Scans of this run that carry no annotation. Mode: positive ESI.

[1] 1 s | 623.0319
Product m/z         Relative intensity
---------------------------------------
245.938             4.8
287.944             5.4
289.948             5.3
331.954             10.3
333.951             5.2
351.961             4.5
393.971             17.5
413.978             11.0
415.971             11.2
455.987             15.6
457.987             6.5
475.996             20.0
477.989             34.5
540.006             86.0
541.005             8.7
558.015             27.6
559.021             4.9
623.032             100.0

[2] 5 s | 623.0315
Product m/z         Relative intensity
---------------------------------------
269.938             5.7
289.944             5.9
290.924             4.1
331.957             11.3
351.958             8.7
373.964             6.1
391.976             5.2
393.971             21.2
413.978             17.0
415.969             10.7
455.986             20.7
457.982             7.4
475.994             17.8
477.989             33.8
540.007             76.9
541.007             6.8
558.015             30.0
623.032             100.0

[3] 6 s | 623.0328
Product m/z         Relative intensity
---------------------------------------
287.949             5.7
291.941             3.6
331.954             9.0
351.957             5.2
353.956             4.7
393.969             12.9
413.980             12.0
415.974             9.8
455.989             17.1
457.978             4.2
475.993             20.1
477.990             25.8
540.007             69.7
541.011             6.8
558.017             28.9
623.032             100.0

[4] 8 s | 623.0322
Product m/z         Relative intensity
---------------------------------------
125.993             5.6
269.937             4.8
289.944             9.2
290.004             4.1
331.954             8.0
333.951             4.9
351.961             8.3
393.970             19.3
413.979             11.2
415.972             8.4
455.987             16.3
457.983             4.9
475.991             13.1
477.989             32.9
540.005             84.9
541.011             12.7
558.016             29.4
623.033             100.0

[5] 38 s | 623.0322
Product m/z         Relative intensity
---------------------------------------
289.947             6.2
290.924             4.1
329.958             5.6
331.956             6.8
351.959             5.7
373.962             4.1
393.969             11.6
413.979             10.0
415.976             11.7
416.961             4.3
455.988             13.6
475.993             14.6
477.989             33.1
478.989             4.4
540.006             73.0
541.012             9.5
558.018             22.5
623.033             100.0

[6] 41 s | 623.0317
Product m/z         Relative intensity
---------------------------------------
289.945             4.5
329.959             5.0
331.955             10.7
333.947             4.2
351.962             7.9
393.970             14.8
413.974             13.7
415.972             11.1
455.987             15.6
475.995             16.8
477.991             30.5
478.990             4.1
540.006             84.5
541.008             8.3
542.010             3.9
558.015             27.8
559.018             4.9
623.032             100.0

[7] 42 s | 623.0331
Product m/z         Relative intensity
---------------------------------------
287.947             5.5
289.943             4.8
290.928             6.1
291.939             4.7
311.948             5.0
331.956             13.6
351.959             10.9
353.952             5.1
393.970             12.9
413.978             10.2
415.973             11.1
455.986             20.5
475.993             20.8
477.991             36.3
540.006             95.7
541.004             7.1
558.017             31.3
623.031             100.0

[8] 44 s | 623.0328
Product m/z         Relative intensity
---------------------------------------
289.949             5.5
290.932             4.6
291.938             4.3
331.952             8.5
351.961             5.5
373.965             4.9
393.970             22.5
395.966             5.2
413.978             13.3
415.973             13.7
455.985             13.9
457.986             7.9
475.995             19.3
477.991             32.7
540.006             82.3
541.007             10.9
558.020             27.8
623.032             100.0

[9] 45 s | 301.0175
Product m/z         Relative intensity
---------------------------------------
102.092             4.7
107.085             3.9
108.069             20.7
109.072             6.9
133.076             4.0
147.080             4.0
153.098             4.2
158.070             5.0
169.064             5.0
182.030             4.6
185.082             63.3
186.091             100.0
187.093             7.6
204.034             13.4
219.044             20.0
221.059             75.7
222.064             6.4
223.060             13.7

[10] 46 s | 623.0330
Product m/z         Relative intensity
---------------------------------------
269.940             4.6
289.944             4.6
331.959             6.3
351.961             8.6
353.955             5.7
393.970             19.4
413.977             18.1
415.973             11.0
455.985             15.3
457.980             6.0
475.993             23.9
477.989             31.9
478.996             4.4
540.006             100.0
541.006             8.4
558.014             26.4
602.022             4.6
623.031             88.5

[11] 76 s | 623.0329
Product m/z         Relative intensity
---------------------------------------
269.937             4.5
289.944             5.3
331.953             7.9
333.952             4.3
351.960             6.2
393.971             20.6
395.964             6.5
413.977             9.6
415.975             10.5
455.992             16.3
457.978             4.8
475.997             20.1
477.991             26.8
540.005             77.0
541.006             10.1
558.017             25.5
623.031             100.0

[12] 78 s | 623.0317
Product m/z         Relative intensity
---------------------------------------
269.937             5.8
289.942             7.6
291.940             4.4
331.954             10.3
351.960             5.8
353.954             4.5
393.969             18.7
413.974             14.8
415.974             10.3
455.987             14.2
457.984             5.3
475.993             16.1
477.988             33.6
540.005             92.7
541.011             5.6
558.018             29.9
623.033             100.0

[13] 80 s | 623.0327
Product m/z         Relative intensity
---------------------------------------
125.993             4.7
289.945             7.1
291.939             4.1
292.920             4.1
331.953             8.2
353.957             5.0
393.971             13.6
413.978             14.0
415.973             12.3
455.990             16.7
475.994             16.0
477.991             28.6
478.987             6.1
540.006             73.0
541.010             10.8
558.019             23.4
559.023             4.5
623.032             100.0

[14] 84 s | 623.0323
Product m/z         Relative intensity
---------------------------------------
289.951             5.1
291.940             5.6
331.952             10.3
351.960             6.9
353.955             4.2
373.970             4.9
393.973             18.0
413.975             10.1
415.972             11.5
455.986             17.0
457.986             4.3
475.994             22.5
477.990             37.4
540.006             98.5
541.007             15.4
558.015             32.9
559.020             5.2
623.032             100.0

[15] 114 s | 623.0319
Product m/z         Relative intensity
---------------------------------------
289.942             4.7
329.957             4.4
331.956             9.6
391.977             4.7
393.972             17.2
395.961             4.7
413.977             13.0
415.975             14.3
455.986             12.1
457.981             5.7
475.995             21.4
477.989             31.7
478.988             5.6
540.005             75.6
541.011             11.2
558.016             28.0
559.022             4.6
623.032             100.0

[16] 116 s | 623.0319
Product m/z         Relative intensity
---------------------------------------
289.943             7.3
291.937             5.3
292.922             3.5
331.957             7.9
351.963             5.6
353.954             5.5
373.970             3.9
393.970             19.6
413.975             9.1
415.973             7.4
455.988             13.9
457.988             4.4
475.994             16.2
477.989             32.5
540.006             92.1
541.008             11.2
558.016             20.6
623.031             100.0

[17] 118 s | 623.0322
Product m/z         Relative intensity
---------------------------------------
246.923             4.1
289.943             6.7
309.952             4.8
331.952             6.8
351.959             6.3
393.969             17.9
413.977             11.5
415.974             12.5
455.986             15.3
457.991             4.0
475.994             17.4
477.000             4.2
477.990             36.9
540.006             87.0
541.012             11.3
558.017             33.1
559.019             5.0
623.032             100.0

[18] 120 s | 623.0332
Product m/z         Relative intensity
---------------------------------------
287.949             6.2
331.952             8.3
333.952             5.8
351.961             4.4
353.958             5.7
393.971             19.8
413.976             10.1
415.975             8.8
455.988             18.7
457.982             6.6
475.992             16.9
477.989             31.7
478.991             5.1
540.005             99.6
541.004             10.5
558.016             32.8
559.013             4.3
623.033             100.0

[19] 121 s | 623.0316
Product m/z         Relative intensity
---------------------------------------
287.949             4.5
289.945             6.8
331.953             10.5
351.960             7.4
393.970             18.5
413.977             13.5
415.974             10.5
455.989             13.9
457.983             5.9
475.996             19.7
477.989             29.0
540.004             81.1
541.008             14.0
558.018             23.4
623.031             100.0

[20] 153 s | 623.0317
Product m/z         Relative intensity
---------------------------------------
289.942             4.9
329.958             6.4
331.952             6.4
351.959             11.3
393.974             18.1
395.962             4.1
411.978             4.1
413.978             10.5
415.973             9.5
455.987             16.0
457.989             5.3
475.993             25.3
477.989             35.6
540.008             93.0
541.008             6.1
558.019             30.3
559.015             4.0
623.032             100.0

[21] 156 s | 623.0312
Product m/z         Relative intensity
---------------------------------------
287.947             4.2
331.954             8.8
351.958             14.1
393.970             16.4
413.975             16.1
415.975             9.2
455.986             16.6
457.982             6.0
475.993             17.2
477.991             46.2
540.006             97.5
541.003             10.2
558.019             28.6
623.034             100.0

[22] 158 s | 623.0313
Product m/z         Relative intensity
---------------------------------------
168.003             4.5
287.945             5.7
289.945             6.1
291.935             4.8
331.952             7.9
351.960             4.9
393.972             15.3
413.976             9.8
415.972             10.1
455.987             13.9
457.985             5.6
475.992             15.4
477.991             22.4
540.006             76.1
541.012             10.7
558.019             29.6
559.021             4.9
623.032             100.0

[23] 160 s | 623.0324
Product m/z         Relative intensity
---------------------------------------
289.943             7.4
331.956             6.1
351.957             5.1
373.964             5.2
393.969             14.8
395.965             4.5
413.978             6.7
415.974             11.1
455.987             14.8
457.984             4.9
475.995             17.4
476.999             5.6
477.988             31.5
478.987             4.1
540.006             79.2
541.011             7.3
558.016             20.1
623.033             100.0

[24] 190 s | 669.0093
Product m/z         Relative intensity
---------------------------------------
169.978             4.1
171.975             3.1
274.005             2.3
275.000             3.4
276.996             2.8
345.003             100.0
346.006             12.1
347.000             64.6
348.004             7.0
348.998             8.2
364.988             5.6
366.992             2.3
421.108             2.6
620.967             2.2

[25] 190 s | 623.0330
Product m/z         Relative intensity
---------------------------------------
247.935             4.5
287.054             5.0
287.947             4.7
303.121             4.5
331.954             10.0
351.958             5.5
373.965             7.0
393.971             14.1
413.978             12.9
415.972             17.2
455.988             14.0
457.980             6.7
475.996             17.2
477.992             32.5
540.006             73.1
541.011             12.3
558.017             35.3
623.030             100.0

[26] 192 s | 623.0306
Product m/z         Relative intensity
---------------------------------------
289.950             3.7
290.931             3.5
331.953             7.6
351.962             7.0
393.971             14.6
395.965             4.2
413.977             8.9
415.973             13.1
455.990             12.1
457.981             4.9
475.994             13.4
477.991             35.9
540.007             71.5
541.010             6.7
558.015             24.7
559.025             4.1
623.033             100.0

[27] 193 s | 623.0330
Product m/z         Relative intensity
---------------------------------------
247.931             4.1
287.945             3.9
289.944             8.9
291.938             3.5
311.949             4.3
331.955             7.0
351.964             5.3
353.956             4.9
393.970             13.2
413.975             7.6
415.977             7.8
455.989             12.6
475.994             13.9
477.989             26.1
540.008             70.1
541.014             7.2
558.015             26.6
623.031             100.0

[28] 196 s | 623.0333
Product m/z         Relative intensity
---------------------------------------
287.947             3.6
289.942             4.7
290.926             4.1
331.959             5.3
351.958             3.9
352.950             3.9
353.956             3.5
393.970             17.9
413.982             12.5
415.971             8.4
455.987             14.4
475.996             17.0
477.990             22.3
478.990             4.7
540.005             82.0
541.006             8.0
558.015             22.0
623.032             100.0

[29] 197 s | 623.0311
Product m/z         Relative intensity
---------------------------------------
269.937             4.4
290.927             5.7
309.168             4.0
331.957             5.3
351.956             7.5
353.956             4.3
393.970             14.6
413.976             12.8
415.973             10.2
455.986             12.5
457.984             4.1
475.993             14.7
477.990             34.5
540.005             80.5
541.008             9.7
558.014             28.4
623.033             100.0

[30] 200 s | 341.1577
Product m/z         Relative intensity
---------------------------------------
146.024             2.5
173.071             3.7
185.073             3.4
186.066             3.5
213.067             2.5
213.103             2.9
214.062             5.3
215.118             20.5
216.121             3.0
228.076             3.1
242.130             4.4
255.149             8.8
270.090             4.6
284.141             5.7
298.157             100.0
299.158             13.1
326.151             14.4
327.157             2.3

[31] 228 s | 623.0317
Product m/z         Relative intensity
---------------------------------------
181.082             4.1
269.942             4.2
289.941             4.9
291.158             4.5
331.947             11.4
351.961             7.6
393.969             11.6
413.979             6.4
415.972             17.1
455.988             15.1
457.984             6.0
475.991             18.0
477.988             32.7
478.987             5.7
540.007             87.3
541.007             12.4
558.018             19.2
623.033             100.0

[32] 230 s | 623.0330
Product m/z         Relative intensity
---------------------------------------
251.123             6.6
253.105             6.3
253.144             5.9
289.946             6.8
331.954             12.5
351.962             6.6
393.968             10.6
413.975             14.4
415.972             10.0
455.990             18.3
457.982             6.2
475.995             20.2
477.990             34.5
540.008             83.9
541.000             7.9
558.016             28.0
559.017             5.7
623.033             100.0

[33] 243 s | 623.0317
Product m/z         Relative intensity
---------------------------------------
125.992             5.5
274.933             5.6
290.929             4.6
329.961             5.3
331.953             11.0
351.956             7.8
353.960             4.9
373.964             5.4
393.973             10.4
413.973             11.7
415.975             10.8
455.988             18.3
475.991             20.7
477.988             30.7
540.007             91.3
541.006             12.3
558.019             29.8
623.033             100.0

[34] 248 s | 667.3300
Product m/z         Relative intensity
---------------------------------------
97.065              6.6
179.106             5.1
181.085             12.8
209.079             6.8
223.095             5.0
237.112             6.0
251.090             7.6
291.159             7.3
307.151             5.8
321.166             7.2
323.150             9.2
325.168             5.0
349.163             4.8
361.148             4.9
367.173             100.0
368.178             17.7
381.186             5.1
667.330             4.7

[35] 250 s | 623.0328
Product m/z         Relative intensity
---------------------------------------
97.065              4.3
125.059             4.0
237.114             4.0
289.940             4.3
331.954             5.8
351.962             4.7
353.955             5.1
393.971             13.9
413.977             5.8
415.970             12.0
455.987             10.6
457.977             4.4
475.995             15.9
477.991             29.3
540.006             73.6
541.011             11.5
558.019             24.4
623.034             100.0

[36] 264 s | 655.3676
Product m/z         Relative intensity
---------------------------------------
209.191             67.3
219.173             11.9
235.168             17.3
237.109             11.6
237.185             34.6
245.154             9.0
247.170             16.7
255.196             100.0
256.202             15.4
263.166             21.4
265.180             27.2
283.192             22.8
291.162             13.0
293.176             20.4
295.153             10.9
311.187             11.4
369.188             17.2
381.191             13.8

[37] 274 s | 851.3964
Product m/z         Relative intensity
---------------------------------------
99.046              7.9
119.089             6.5
123.047             9.9
123.084             10.6
137.056             10.2
169.087             8.0
179.107             6.5
181.083             10.4
197.077             9.7
237.111             6.0
267.120             11.8
283.107             5.8
343.175             6.7
369.183             7.2
437.194             100.0
438.198             39.9
502.243             6.8
509.242             6.4

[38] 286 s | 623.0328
Product m/z         Relative intensity
---------------------------------------
123.080             7.5
267.119             5.2
295.150             6.0
323.145             5.5
331.956             11.2
351.958             9.4
393.973             21.8
413.977             10.2
415.972             7.2
416.961             5.7
455.987             11.4
457.986             5.2
475.995             25.8
477.994             30.2
540.007             76.0
541.006             9.3
558.014             33.3
623.032             100.0

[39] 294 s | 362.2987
Product m/z         Relative intensity
---------------------------------------
84.082              13.3
102.091             87.6
103.096             12.3
111.046             9.3
123.080             9.4
123.116             56.4
128.104             11.1
140.141             9.5
202.107             12.7
209.194             10.2
283.264             82.2
284.190             8.4
284.266             17.5
302.198             53.9
307.149             12.6
340.321             100.0
341.323             22.8
362.301             19.5

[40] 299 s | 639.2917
Product m/z         Relative intensity
---------------------------------------
123.042             27.5
136.040             44.9
137.046             32.4
146.024             100.0
177.067             92.6
209.080             27.6
223.097             15.6
235.133             16.2
249.111             16.7
252.063             30.4
265.104             15.3
280.061             70.1
281.064             19.8
295.118             27.5
307.008             24.2
308.011             17.9
309.004             35.4
341.160             18.3

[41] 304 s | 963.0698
Product m/z         Relative intensity
---------------------------------------
270.146             17.4
296.198             22.3
355.201             53.2
408.225             9.6
440.251             58.8
454.268             15.4
537.344             15.2
653.365             43.7
654.372             12.9
665.396             11.2
666.409             12.0
738.419             41.7
739.413             21.2
816.495             100.0
817.500             56.4
818.504             15.1
823.466             44.0
824.469             25.6

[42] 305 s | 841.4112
Product m/z         Relative intensity
---------------------------------------
99.044              6.1
121.103             4.8
123.042             11.8
145.047             6.2
181.085             4.4
189.091             6.7
193.084             4.8
197.079             5.5
203.181             11.6
209.079             11.2
219.113             100.0
220.115             11.3
221.112             8.4
223.095             7.7
255.120             5.2
369.189             6.6
397.180             6.7
841.407             12.3

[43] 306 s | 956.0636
Product m/z         Relative intensity
---------------------------------------
181.084             16.6
197.081             13.4
253.106             14.7
270.146             20.2
282.181             22.2
355.201             49.1
408.218             23.6
440.250             71.0
454.266             24.4
651.382             14.0
653.365             39.9
738.415             39.3
739.411             17.5
802.481             100.0
803.486             57.2
823.468             35.0
824.466             17.3
953.471             12.5

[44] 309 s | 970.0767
Product m/z         Relative intensity
---------------------------------------
270.147             15.6
296.198             20.4
355.196             43.8
409.282             8.5
454.267             63.1
455.270             19.9
456.278             9.0
582.324             9.9
665.401             9.9
667.377             25.9
752.429             34.1
753.427             13.5
816.497             100.0
817.499             47.6
818.502             13.9
837.485             36.9
838.488             18.5
839.491             8.0

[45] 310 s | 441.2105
Product m/z         Relative intensity
---------------------------------------
85.065              2.3
102.092             9.1
123.117             4.4
283.264             58.4
284.267             10.5
300.290             16.3
301.295             3.2
340.322             100.0
341.326             22.6
342.327             2.5
384.348             2.4

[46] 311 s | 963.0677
Product m/z         Relative intensity
---------------------------------------
270.145             25.9
282.182             17.9
355.198             63.3
408.224             12.8
454.265             83.2
455.270             23.6
523.328             12.0
582.327             15.1
667.382             38.9
668.379             10.2
669.387             10.6
752.432             37.7
753.436             12.9
802.481             100.0
803.486             48.5
804.478             12.5
837.482             46.9
838.485             24.0

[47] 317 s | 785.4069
Product m/z         Relative intensity
---------------------------------------
123.042             7.4
164.081             7.5
179.069             8.5
181.086             8.6
184.074             9.1
197.080             10.3
253.108             8.2
295.154             5.5
311.145             11.2
351.177             7.6
353.161             6.8
369.189             58.3
370.191             10.8
439.209             100.0
440.211             33.3
441.213             6.5
751.620             20.9
785.409             11.8

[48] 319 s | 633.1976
Product m/z         Relative intensity
---------------------------------------
115.989             11.7
123.041             6.8
123.081             6.9
136.040             100.0
177.065             20.4
181.085             9.1
195.100             7.0
209.192             6.1
241.006             34.5
243.005             12.9
274.999             19.6
276.994             12.3
287.000             43.5
288.004             10.4
288.996             32.9
305.009             27.3
306.016             6.7
307.008             26.5

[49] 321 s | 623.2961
Product m/z         Relative intensity
---------------------------------------
123.043             11.1
146.023             69.8
147.026             9.2
177.066             100.0
236.071             33.5
237.075             8.8
237.109             8.8
264.067             48.1
265.072             9.9
351.960             8.6
393.974             14.6
413.975             9.1
415.977             10.8
455.984             11.6
475.995             17.0
477.990             27.2
540.007             67.5
558.017             25.1

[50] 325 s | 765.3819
Product m/z         Relative intensity
---------------------------------------
123.041             9.0
181.086             5.6
183.065             4.1
197.078             6.6
209.078             4.6
211.098             4.9
237.110             4.3
255.117             7.3
269.134             4.2
325.145             4.4
329.158             4.8
349.165             22.7
385.183             5.3
403.198             4.3
427.230             4.2
439.211             100.0
440.212             31.4
441.217             5.9

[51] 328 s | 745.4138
Product m/z         Relative intensity
---------------------------------------
123.043             6.6
123.080             6.2
125.060             5.5
127.075             15.8
133.103             6.0
137.058             7.5
149.095             7.1
153.056             5.6
155.069             10.7
181.085             7.7
195.100             5.3
197.081             100.0
198.086             11.2
203.143             7.8
209.081             5.2
211.097             6.1
249.150             12.8
291.158             11.0

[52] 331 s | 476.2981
Product m/z         Relative intensity
---------------------------------------
99.083              2.6
109.064             2.6
121.101             4.7
123.040             5.4
123.081             6.4
137.097             2.7
169.084             3.7
181.084             2.7
197.083             3.2
235.127             3.5
237.111             3.5
239.128             2.5
279.118             2.8
305.154             2.8
378.224             4.2
473.345             100.0
474.348             56.9
476.300             24.0

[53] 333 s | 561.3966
Product m/z         Relative intensity
---------------------------------------
97.067              6.9
99.045              6.2
115.075             5.9
121.065             4.7
123.040             5.8
123.118             5.2
125.059             4.8
125.094             5.1
197.082             8.1
209.080             9.8
237.106             7.9
255.122             10.3
267.122             5.8
285.131             4.7
293.138             8.6
399.163             4.9
559.305             4.9
561.396             100.0

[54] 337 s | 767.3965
Product m/z         Relative intensity
---------------------------------------
219.064             2.5
220.068             2.1
325.142             2.2
351.178             18.6
352.182             2.9
439.210             100.0
440.214             25.9
441.215             4.0
457.221             2.1
767.398             2.3

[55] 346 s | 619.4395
Product m/z         Relative intensity
---------------------------------------
123.042             4.5
123.081             3.4
137.058             2.5
197.079             3.3
289.940             2.7
329.158             4.5
331.953             3.3
388.246             3.2
393.970             3.8
413.974             3.2
415.977             2.5
455.987             3.6
475.988             3.9
477.991             9.7
540.008             22.9
541.004             4.1
558.013             9.6
619.440             100.0

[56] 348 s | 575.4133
Product m/z         Relative intensity
---------------------------------------
97.067              7.4
123.042             16.0
123.081             9.7
137.058             5.8
137.096             6.0
181.085             10.9
193.085             6.5
197.083             6.9
237.112             6.6
253.106             5.8
255.120             11.7
293.133             6.0
313.161             6.7
321.169             5.9
329.157             8.2
573.330             6.5
573.385             6.9
575.412             100.0

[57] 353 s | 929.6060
Product m/z         Relative intensity
---------------------------------------
123.040             8.5
123.080             6.1
139.077             6.8
195.097             6.1
197.079             6.0
237.107             10.0
253.104             5.3
255.120             7.3
267.123             6.9
311.143             7.5
453.210             5.2
474.282             48.7
475.289             14.5
476.298             100.0
477.231             9.2
477.300             29.3
478.300             5.5
543.347             5.7

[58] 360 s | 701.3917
Product m/z         Relative intensity
---------------------------------------
191.180             10.6
209.191             82.6
210.194             14.9
219.176             13.1
237.187             29.7
247.170             13.6
255.197             57.2
256.201             11.6
265.181             100.0
266.182             14.0
283.191             56.4
293.176             45.7
294.180             10.1
309.188             9.4
311.188             14.8
326.201             11.0
327.199             30.2
699.465             9.0

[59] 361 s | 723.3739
Product m/z         Relative intensity
---------------------------------------
123.041             6.8
181.084             8.9
209.077             6.8
237.112             4.6
251.124             4.5
253.103             4.2
255.120             4.6
279.192             5.3
323.183             7.0
329.158             4.0
351.179             100.0
352.183             14.0
369.188             10.7
377.178             8.6
395.187             6.3
720.430             15.2
721.427             10.8
721.508             69.8

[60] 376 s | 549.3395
Product m/z         Relative intensity
---------------------------------------
123.042             14.2
123.117             27.4
217.124             19.5
235.132             14.4
258.149             21.4
266.141             13.4
276.159             50.9
277.162             16.1
322.162             16.3
377.195             24.2
378.229             24.3
437.211             17.2
473.422             23.7
489.323             43.6
546.367             14.6
547.399             29.3
547.514             26.0
549.340             100.0

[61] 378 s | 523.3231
Product m/z         Relative intensity
---------------------------------------
121.062             1.2
123.080             2.2
179.071             1.2
179.108             1.1
193.081             1.5
195.103             1.1
205.083             1.2
209.076             1.6
225.075             2.5
264.124             1.2
279.122             1.7
295.152             1.1
465.246             3.0
466.248             1.6
467.263             4.5
468.263             1.9
521.307             23.5
523.324             100.0

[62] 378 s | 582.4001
Product m/z         Relative intensity
---------------------------------------
169.050             18.8
202.124             16.5
203.107             10.3
204.139             25.1
230.118             77.4
231.121             9.8
232.133             100.0
233.137             16.1
248.128             17.9
258.113             14.5
260.129             10.6
276.124             81.4
277.126             12.8
278.138             9.0
294.134             27.0
304.119             32.9
322.129             54.0
323.133             13.2

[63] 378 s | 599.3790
Product m/z         Relative intensity
---------------------------------------
123.043             20.7
137.056             20.3
169.049             25.5
181.086             30.6
197.081             17.9
209.078             23.8
230.119             67.2
232.133             100.0
237.109             17.7
276.123             87.2
277.132             19.6
294.135             32.9
304.121             49.8
322.129             85.8
329.154             19.0
378.193             24.4
546.304             54.8
548.321             52.3

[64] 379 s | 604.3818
Product m/z         Relative intensity
---------------------------------------
546.304             8.4
547.308             2.7
548.318             7.6
549.322             2.3
602.367             70.5
604.381             100.0

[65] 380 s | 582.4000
Product m/z         Relative intensity
---------------------------------------
123.041             21.2
163.073             9.4
179.034             26.8
181.085             11.9
195.100             9.3
230.118             100.0
231.124             12.4
232.134             10.1
237.110             9.1
260.093             9.4
274.111             12.9
276.123             48.8
279.121             10.0
302.103             34.0
323.146             9.3
337.163             9.0
341.160             9.9
376.176             12.6

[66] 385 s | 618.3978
Product m/z         Relative intensity
---------------------------------------
123.042             3.1
137.059             2.3
181.085             2.6
197.079             2.5
209.080             3.8
255.121             2.4
295.154             2.0
313.168             1.9
329.160             3.9
369.179             2.0
477.989             2.4
540.004             6.5
558.017             2.2
560.322             2.8
562.334             7.8
563.340             2.7
616.379             22.0
618.398             100.0

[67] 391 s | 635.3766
Product m/z         Relative intensity
---------------------------------------
123.042             12.5
187.077             11.7
205.086             18.0
223.097             8.6
233.081             25.0
237.108             10.7
251.093             42.8
269.103             36.2
307.152             8.7
325.164             9.4
329.157             11.4
515.341             12.1
572.392             9.8
575.359             33.5
576.360             11.1
632.415             27.6
633.418             14.0
635.376             100.0

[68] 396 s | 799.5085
Product m/z         Relative intensity
---------------------------------------
123.042             4.3
137.058             3.6
151.074             4.2
181.084             2.7
184.075             3.2
197.079             2.0
209.079             3.7
219.121             2.3
223.098             2.1
255.120             3.0
279.158             10.7
407.240             45.1
408.244             7.8
488.298             31.8
489.301             11.1
663.409             14.9
664.415             5.7
799.507             100.0

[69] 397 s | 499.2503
Product m/z         Relative intensity
---------------------------------------
123.044             100.0
123.081             29.9
137.058             34.9
177.089             24.1
179.070             27.7
179.107             26.2
181.083             56.0
193.085             28.5
195.101             49.1
197.079             28.8
223.095             35.4
237.110             35.9
251.126             35.9
253.106             24.5
255.122             33.8
295.155             38.2
313.164             24.4
499.253             25.7

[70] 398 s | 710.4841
Product m/z         Relative intensity
---------------------------------------
256.134             18.7
284.129             78.1
286.143             51.6
302.139             79.0
304.154             20.2
312.123             30.3
314.139             26.0
330.135             99.9
331.137             20.4
332.150             25.9
348.144             78.0
349.149             19.7
358.129             27.6
376.140             100.0
377.144             21.8
386.199             40.8
394.153             33.9
404.209             31.3

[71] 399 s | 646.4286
Product m/z         Relative intensity
---------------------------------------
137.057             7.0
223.097             9.1
234.151             11.5
256.135             7.2
262.148             5.0
280.155             9.9
302.139             5.5
320.150             14.7
472.269             12.1
474.285             8.1
532.286             8.0
534.305             6.6
584.393             22.4
585.395             9.2
586.405             11.1
589.372             5.0
644.413             100.0
646.428             74.8

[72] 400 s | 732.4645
Product m/z         Relative intensity
---------------------------------------
184.074             2.1
674.387             4.3
675.394             1.9
676.402             5.6
677.403             2.0
730.450             59.0
732.464             100.0

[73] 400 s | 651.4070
Product m/z         Relative intensity
---------------------------------------
123.041             1.2
205.087             2.2
209.079             0.9
223.097             7.2
224.100             1.4
279.157             3.0
521.270             1.2
593.330             3.4
594.332             1.1
595.345             5.9
596.352             2.0
648.436             1.0
649.391             39.4
651.408             100.0

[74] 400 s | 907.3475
Product m/z         Relative intensity
---------------------------------------
123.042             17.7
137.058             13.6
181.084             11.8
197.078             21.1
209.080             14.9
223.095             11.9
255.117             18.8
369.183             15.4
448.199             12.6
477.320             12.6
558.378             13.1
560.393             16.8
563.353             17.9
591.390             16.3
651.410             66.3
652.410             18.3
904.547             14.0
907.348             100.0

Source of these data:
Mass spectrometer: impact HD
Study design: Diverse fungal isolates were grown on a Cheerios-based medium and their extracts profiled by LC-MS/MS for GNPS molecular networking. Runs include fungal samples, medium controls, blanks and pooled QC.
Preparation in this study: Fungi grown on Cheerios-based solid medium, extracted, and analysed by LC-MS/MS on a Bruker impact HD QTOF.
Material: fungal culture extract
Medium: Cheerios-based medium
Run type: medium control
Data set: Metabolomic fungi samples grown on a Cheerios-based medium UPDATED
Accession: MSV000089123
